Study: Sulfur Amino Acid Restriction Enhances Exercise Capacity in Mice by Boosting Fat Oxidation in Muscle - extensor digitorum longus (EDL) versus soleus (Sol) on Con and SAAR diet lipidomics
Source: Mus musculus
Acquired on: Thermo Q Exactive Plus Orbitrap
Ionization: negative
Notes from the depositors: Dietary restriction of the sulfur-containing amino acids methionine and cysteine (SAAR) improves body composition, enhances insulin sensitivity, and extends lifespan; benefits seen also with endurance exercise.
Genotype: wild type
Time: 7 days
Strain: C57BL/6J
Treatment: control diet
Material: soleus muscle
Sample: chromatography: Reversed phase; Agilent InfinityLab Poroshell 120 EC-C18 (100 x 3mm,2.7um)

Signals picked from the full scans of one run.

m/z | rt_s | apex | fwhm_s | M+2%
731.584 | 1027 | 6.6e5 | 10 | -
914.732 | 1027 | 3.7e5 | 11 | -
901.742 | 1027 | 3.2e5 | 8 | -
723.480 | 1027 | 3.0e5 | 35 | -
559.453 | 1027 | 3.0e5 | 21 | -
890.684 | 1027 | 1.9e5 | 7 | -
814.634 | 1027 | 1.7e5 | 10 | -
640.634 | 1027 | 1.5e5 | 40 | -
726.664 | 1028 | 1.2e6 | 11 | -
683.640 | 1028 | 7.4e5 | 10 | -
747.981 | 1028 | 3.6e5 | 33 | -
711.559 | 1028 | 3.3e5 | 11 | -
752.677 | 1028 | 2.5e5 | 11 | -
684.544 | 1028 | 1.6e5 | 14 | -
732.655 | 1028 | 1.5e5 | 7 | -
666.637 | 1028 | 1.4e5 | 14 | -
573.468 | 1029 | 5.8e5 | 42 | -
893.664 | 1029 | 3.6e5 | 14 | -
575.578 | 1029 | 2.5e5 | 14 | -
702.619 | 1029 | 2.3e5 | 11 | -
995.788 | 1029 | 2.3e5 | 39 | -
729.713 | 1029 | 2.1e5 | 10 | -
803.785 | 1029 | 1.4e5 | 14 | -
937.735 | 1031 | 4.9e5 | 20 | -
904.699 | 1031 | 2.9e5 | 11 | -
784.624 | 1031 | 2.0e5 | 11 | -
943.681 | 1031 | 1.5e5 | 7 | -
967.724 | 1032 | 8.9e5 | 14 | -
738.662 | 1032 | 5.4e5 | 10 | -
653.470 | 1032 | 2.0e5 | 8 | -
797.382 | 1034 | 1.3e6 | 10 | 10
770.364 | 1034 | 5.8e5 | 10 | 39
774.631 | 1034 | 2.5e5 | 11 | -
695.222 | 1034 | 2.1e5 | 7 | -
890.858 | 1034 | 1.9e5 | 10 | -
859.849 | 1034 | 1.5e5 | 11 | -
990.629 | 1034 | 1.5e5 | 10 | -
918.891 | 1034 | 1.5e5 | 8 | -
946.793 | 1035 | 2.6e5 | 11 | -
822.758 | 1035 | 1.8e5 | 13 | -
